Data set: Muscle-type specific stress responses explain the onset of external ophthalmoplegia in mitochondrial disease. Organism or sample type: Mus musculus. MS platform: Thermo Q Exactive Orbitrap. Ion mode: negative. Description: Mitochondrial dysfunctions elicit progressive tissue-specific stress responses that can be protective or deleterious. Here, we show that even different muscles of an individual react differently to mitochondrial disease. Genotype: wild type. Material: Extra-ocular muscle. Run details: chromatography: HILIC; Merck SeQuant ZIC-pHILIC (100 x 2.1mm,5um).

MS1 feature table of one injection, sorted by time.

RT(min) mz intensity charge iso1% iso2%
2.53 242.176 4.1e6 - - -
2.53 285.207 2.6e6 1 21 -
2.53 524.278 1.4e6 - - -
2.53 194.082 7.9e5 - - -
2.53 212.314 6.5e5 - - -
2.53 141.092 5.1e5 - - -
2.55 142.100 6.7e6 - - -
2.57 185.118 3.5e6 - - -
2.57 255.222 1.4e6 - - -
2.57 163.105 7.6e5 - - -
2.57 321.045 6.2e5 - - -
2.57 259.955 4.8e5 - - -
2.59 165.041 8.7e5 - - -
2.59 96.970 5.0e5 - - -
2.61 129.092 1.7e6 - - -
2.61 255.126 1.2e6 - - -
2.61 112.052 9.5e5 - - -
2.63 61.006 6.6e6 - - -
2.63 159.103 1.2e6 - - -
2.63 243.179 3.8e5 - - -
2.65 60.981 4.0e6 - - -
2.65 286.079 1.9e6 - - -
2.65 213.113 1.0e6 - - -
2.65 156.097 7.5e5 - - -
2.66 61.006 6.1e6 - - -
2.66 175.098 1.0e6 - - -
2.66 317.161 4.2e5 - - -
2.68 135.594 1.1e6 - - -
2.68 288.254 8.1e5 - - -
2.68 228.161 6.0e5 - - -
2.70 135.092 6.4e6 - - -
2.70 171.103 5.7e6 1 13 -
2.70 271.191 2.8e6 - - -
2.70 187.134 1.6e6 - - -
2.70 170.119 5.1e5 - - -
2.72 153.019 7.2e5 - - -
2.72 599.320 5.1e5 - - -
2.72 418.245 4.8e5 - - -
2.72 597.305 4.5e5 - - -
2.72 191.129 4.0e5 - - -
